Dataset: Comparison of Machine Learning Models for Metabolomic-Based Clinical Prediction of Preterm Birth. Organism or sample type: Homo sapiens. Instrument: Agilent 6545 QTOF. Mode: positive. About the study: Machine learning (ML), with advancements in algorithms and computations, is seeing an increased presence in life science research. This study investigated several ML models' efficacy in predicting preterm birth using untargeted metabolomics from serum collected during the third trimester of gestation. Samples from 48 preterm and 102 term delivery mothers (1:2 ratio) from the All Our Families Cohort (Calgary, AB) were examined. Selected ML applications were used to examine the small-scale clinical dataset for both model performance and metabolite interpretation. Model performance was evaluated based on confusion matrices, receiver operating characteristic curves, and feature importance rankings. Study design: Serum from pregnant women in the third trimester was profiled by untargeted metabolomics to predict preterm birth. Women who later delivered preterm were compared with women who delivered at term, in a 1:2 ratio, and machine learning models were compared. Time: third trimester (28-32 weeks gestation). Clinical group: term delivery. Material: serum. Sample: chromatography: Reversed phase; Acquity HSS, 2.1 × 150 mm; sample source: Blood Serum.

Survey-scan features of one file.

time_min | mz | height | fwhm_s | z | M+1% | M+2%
0.74 | 66.018 | 7.9e2 | 4 | - | - | -
0.74 | 73.532 | 3.5e3 | 3 | - | - | -
0.74 | 168.025 | 1.2e3 | 3 | - | - | -
0.74 | 82.014 | 6.1e2 | 3 | - | - | -
0.75 | 91.014 | 2.2e3 | 3 | - | - | -
0.75 | 126.999 | 1.7e3 | 3 | - | - | -
0.75 | 157.083 | 1.6e3 | 16 | - | - | -
0.75 | 74.032 | 7.3e2 | 4 | - | - | -
0.76 | 68.982 | 9.4e2 | 3 | - | - | -
0.76 | 133.097 | 7.6e2 | 2 | - | - | -
0.76 | 146.081 | 6.3e2 | 2 | - | - | -
0.76 | 130.086 | 2.9e3 | 2 | - | - | -
0.76 | 309.164 | 9.9e2 | 2 | - | - | -
0.76 | 116.070 | 6.6e2 | 3 | - | - | -
0.78 | 310.186 | 9.0e2 | 3 | - | - | -
0.78 | 170.092 | 2.0e3 | 4 | - | - | -
0.78 | 169.095 | 1.5e3 | 4 | - | - | -
0.78 | 272.944 | 1.1e3 | 3 | - | - | -
0.78 | 204.956 | 1.0e3 | 2 | - | - | -
0.78 | 340.931 | 6.4e2 | 3 | - | - | -
0.79 | 189.160 | 2.2e3 | 4 | - | - | -
0.79 | 156.077 | 1.1e3 | 4 | - | - | -
0.79 | 243.941 | 8.8e2 | 3 | - | - | -
0.79 | 161.128 | 6.9e2 | 4 | - | - | -
0.80 | 327.050 | 2.5e3 | 3 | - | - | -
0.81 | 259.063 | 9.5e2 | 3 | - | - | -
0.81 | 212.040 | 6.7e2 | 4 | - | - | -
0.82 | 242.925 | 4.3e3 | 3 | - | - | -
0.82 | 906.823 | 3.7e3 | 2 | 1 | 9 | -
0.82 | 668.867 | 1.3e3 | 3 | - | - | -
0.82 | 736.855 | 1.2e3 | 2 | - | - | -
0.82 | 310.912 | 7.1e2 | 3 | - | - | -
0.82 | 940.816 | 6.0e2 | 2 | - | - | -
0.83 | 448.178 | 2.9e3 | 1 | - | - | -
0.83 | 974.810 | 2.6e3 | 2 | - | - | -
0.83 | 378.899 | 1.2e3 | 3 | - | - | -
0.83 | 446.886 | 9.8e2 | 3 | - | - | -
0.83 | 804.842 | 9.6e2 | 2 | - | - | -
0.83 | 872.829 | 7.8e2 | 2 | - | - | -
0.83 | 600.879 | 7.3e2 | 2 | - | - | -
0.83 | 454.202 | 1.3e3 | 1 | - | - | -
0.83 | 198.975 | 8.2e2 | 3 | - | - | -
0.84 | 221.018 | 3.8e3 | 4 | - | - | -
0.84 | 484.053 | 3.6e3 | 3 | 1 | 13 | -
0.84 | 552.039 | 1.3e3 | 2 | - | - | -
0.84 | 620.027 | 7.5e2 | 2 | - | - | -
0.84 | 302.073 | 6.3e2 | 3 | - | - | -
0.84 | 420.883 | 3.9e3 | 1 | - | - | -
0.84 | 352.896 | 3.8e3 | 2 | - | - | -
0.84 | 488.871 | 2.7e3 | 1 | - | - | -
0.84 | 556.857 | 2.1e3 | 1 | - | - | -
0.84 | 284.909 | 1.3e3 | 2 | - | - | -
0.84 | 546.829 | 1.1e3 | 1 | - | - | -
0.84 | 354.893 | 9.5e2 | 1 | - | - | -
0.84 | 422.881 | 9.4e2 | 1 | - | - | -
0.84 | 490.868 | 7.6e2 | 1 | - | - | -
0.85 | 218.920 | 4.7e3 | 2 | - | - | -
0.85 | 410.855 | 1.5e3 | 2 | - | - | -
0.85 | 478.841 | 1.3e3 | 1 | - | - | -
0.85 | 232.896 | 9.7e2 | 2 | - | - | -
0.85 | 412.852 | 7.7e2 | 2 | - | - | -
0.85 | 406.037 | 8.4e2 | 3 | - | - | -
0.85 | 342.867 | 8.3e2 | 2 | - | - | -
0.85 | 402.823 | 6.1e2 | 2 | - | - | -
0.86 | 274.880 | 8.1e2 | 3 | - | - | -
0.86 | 400.826 | 7.3e2 | 2 | - | - | -
0.86 | 553.167 | 6.7e2 | 3 | - | - | -
0.86 | 673.167 | 6.0e2 | 3 | - | - | -
0.87 | 276.877 | 5.8e2 | 3 | - | - | -
0.88 | 206.894 | 2.0e3 | 3 | - | - | -
0.88 | 208.891 | 1.1e3 | 3 | - | - | -
0.88 | 317.157 | 9.5e2 | 2 | - | - | -
0.88 | 392.794 | 6.9e2 | 2 | - | - | -
0.89 | 184.094 | 3.8e3 | 2 | - | - | -
0.89 | 264.851 | 6.9e2 | 3 | - | - | -
0.89 | 266.849 | 6.7e2 | 3 | - | - | -
0.89 | 98.058 | 3.1e3 | 3 | - | - | -
0.89 | 164.029 | 5.9e2 | 9 | - | - | -
0.90 | 383.114 | 1.8e3 | 6 | - | - | -
0.91 | 76.076 | 4.2e3 | 4 | - | - | -
0.91 | 189.134 | 3.3e3 | 3 | - | - | -
0.91 | 333.177 | 1.5e3 | 4 | - | - | -
0.91 | 219.026 | 1.1e3 | 6 | - | - | -
0.91 | 432.692 | 1.1e3 | 4 | - | - | -
0.91 | 96.922 | 7.7e2 | 6 | - | - | -
0.91 | 370.740 | 7.4e2 | 4 | - | - | -
0.91 | 129.102 | 7.2e2 | 8 | - | - | -
0.91 | 490.650 | 6.7e2 | 4 | - | - | -
0.91 | 488.653 | 5.8e2 | 2 | - | - | -
0.91 | 256.820 | 3.0e3 | 4 | - | - | -
0.91 | 254.823 | 2.2e3 | 4 | - | - | -
0.91 | 82.944 | 1.0e3 | 8 | - | - | -
0.91 | 430.695 | 9.2e2 | 4 | - | - | -
0.92 | 196.865 | 1.8e3 | 4 | - | - | -
0.92 | 198.862 | 1.6e3 | 4 | - | - | -
0.92 | 258.817 | 1.3e3 | 4 | - | - | -
0.92 | 372.736 | 1.2e3 | 4 | - | - | -
0.92 | 374.734 | 1.1e3 | 3 | - | - | -
0.92 | 312.781 | 9.0e2 | 4 | - | - | -
0.92 | 316.775 | 8.0e2 | 4 | - | - | -
0.92 | 320.966 | 6.5e2 | 6 | - | - | -
0.92 | 80.947 | 3.5e3 | 8 | - | - | -
0.93 | 314.778 | 1.4e3 | 4 | - | - | -
0.93 | 453.966 | 7.5e2 | 6 | - | - | -
0.94 | 261.011 | 9.7e2 | 7 | - | - | -
0.94 | 182.058 | 8.6e2 | 3 | - | - | -
0.94 | 318.968 | 9.3e2 | 7 | - | - | -
0.94 | 376.927 | 7.0e2 | 6 | - | - | -
0.94 | 247.201 | 6.0e2 | 2 | - | - | -
0.95 | 223.165 | 8.3e2 | 3 | - | - | -
0.95 | 398.005 | 8.2e2 | 7 | - | - | -
0.95 | 455.963 | 6.7e2 | 7 | - | - | -
0.95 | 237.051 | 6.3e2 | 7 | - | - | -
0.95 | 100.112 | 4.5e3 | 8 | - | - | -
0.95 | 214.141 | 3.6e3 | 3 | - | - | -
0.95 | 209.185 | 1.9e3 | 3 | - | - | -
0.95 | 143.117 | 1.3e3 | 4 | - | - | -
0.95 | 191.040 | 1.2e3 | 9 | - | - | -
0.95 | 116.106 | 1.1e3 | 7 | - | - | -
0.95 | 378.924 | 6.2e2 | 5 | - | - | -
0.96 | 277.212 | 1.7e3 | 3 | - | - | -
0.96 | 396.007 | 1.2e3 | 7 | - | - | -
0.96 | 365.300 | 6.7e2 | 4 | - | - | -
0.96 | 174.149 | 4.4e3 | 5 | 1 | 9 | -
0.96 | 276.216 | 1.9e3 | 4 | - | - | -
0.96 | 180.101 | 1.8e3 | 6 | - | - | -
0.96 | 176.128 | 8.9e2 | 8 | - | - | -
0.96 | 302.126 | 8.5e2 | 7 | - | - | -
0.96 | 270.957 | 8.4e2 | 3 | - | - | -
0.96 | 162.050 | 7.3e2 | 4 | - | - | -
0.96 | 215.175 | 6.4e2 | 6 | - | - | -
0.96 | 153.103 | 5.9e2 | 3 | - | - | -
0.97 | 203.142 | 1.6e3 | 7 | - | - | -
0.97 | 158.154 | 1.4e3 | 6 | - | - | -
0.97 | 215.139 | 1.2e3 | 8 | - | - | -
0.97 | 169.058 | 1.2e3 | 10 | - | - | -
0.97 | 123.092 | 1.1e3 | 5 | - | - | -
0.97 | 208.154 | 9.4e2 | 5 | - | - | -
0.97 | 102.127 | 5.9e2 | 4 | - | - | -
0.97 | 257.160 | 5.8e2 | 7 | - | - | -
0.97 | 158.118 | 2.6e3 | 7 | 1 | 12 | -
0.97 | 241.154 | 2.2e3 | 7 | - | - | -
0.97 | 154.084 | 2.1e3 | 7 | - | - | -
0.97 | 340.046 | 1.9e3 | 9 | - | - | -
0.97 | 204.055 | 1.4e3 | 14 | - | - | -
0.97 | 174.123 | 7.9e2 | 4 | - | - | -
0.97 | 156.138 | 6.2e2 | 8 | - | - | -
0.98 | 213.123 | 1.8e3 | 7 | - | - | -
0.98 | 537.193 | 1.2e3 | 5 | - | - | -
0.99 | 227.124 | 4.1e3 | 6 | 1 | 12 | -
0.99 | 147.076 | 2.4e3 | 14 | - | - | -
0.99 | 317.157 | 7.4e2 | 6 | - | - | -
0.99 | 174.014 | 5.9e2 | 5 | - | - | -
1.00 | 182.081 | 1.6e3 | 8 | - | - | -
1.00 | 173.092 | 4.3e3 | 7 | 1 | 9 | -
1.00 | 170.092 | 8.0e2 | 9 | - | - | -
1.00 | 172.040 | 6.3e2 | 8 | - | - | -
1.01 | 178.107 | 2.1e3 | 10 | - | - | -
1.01 | 141.067 | 1.6e3 | 9 | - | - | -
1.01 | 204.124 | 7.7e2 | 8 | - | - | -
1.01 | 102.091 | 6.3e2 | 9 | - | - | -
1.01 | 154.058 | 6.0e2 | 8 | - | - | -
1.02 | 169.035 | 2.6e3 | 8 | - | - | -
1.02 | 260.113 | 2.0e3 | 10 | - | - | -
1.02 | 208.069 | 1.7e3 | 8 | - | - | -
1.02 | 133.079 | 1.0e3 | 11 | - | - | -
1.02 | 129.065 | 7.5e2 | 11 | - | - | -
1.02 | 128.070 | 7.1e2 | 10 | - | - | -
1.02 | 234.066 | 6.7e2 | 10 | - | - | -
1.02 | 225.123 | 6.6e2 | 6 | - | - | -
1.02 | 229.118 | 1.5e3 | 7 | - | - | -
1.02 | 170.079 | 9.4e2 | 10 | - | - | -
1.02 | 320.156 | 6.9e2 | 8 | - | - | -
1.02 | 262.128 | 6.8e2 | 8 | - | - | -
1.03 | 214.071 | 4.1e3 | 8 | - | - | -
1.03 | 291.104 | 1.7e3 | 8 | - | - | -
1.03 | 156.063 | 1.4e3 | 9 | - | - | -
1.03 | 142.047 | 1.3e3 | 8 | - | - | -
1.03 | 240.084 | 1.1e3 | 8 | - | - | -
1.03 | 160.097 | 9.8e2 | 9 | - | - | -
1.03 | 232.117 | 7.4e2 | 8 | - | - | -
1.03 | 110.071 | 6.6e2 | 10 | - | - | -
1.03 | 205.049 | 5.8e2 | 8 | - | - | -
1.04 | 127.047 | 2.6e3 | 9 | - | - | -
1.04 | 126.055 | 1.8e3 | 9 | - | - | -
1.04 | 120.065 | 1.6e3 | 12 | - | - | -
1.04 | 188.128 | 1.2e3 | 9 | - | - | -
1.04 | 152.069 | 1.1e3 | 9 | - | - | -
1.04 | 200.089 | 8.5e2 | 10 | - | - | -
1.04 | 230.064 | 6.9e2 | 8 | - | - | -
1.04 | 172.096 | 6.6e2 | 8 | - | - | -
1.04 | 108.044 | 6.6e2 | 7 | - | - | -
1.04 | 173.042 | 6.2e2 | 10 | - | - | -
1.04 | 146.092 | 6.0e2 | 7 | - | - | -
1.04 | 150.058 | 1.9e3 | 8 | - | - | -
1.04 | 186.112 | 1.5e3 | 8 | - | - | -
1.04 | 220.118 | 1.3e3 | 9 | - | - | -
1.04 | 231.083 | 1.3e3 | 11 | - | - | -
1.04 | 219.084 | 7.7e2 | 8 | - | - | -
1.04 | 217.118 | 7.6e2 | 8 | - | - | -
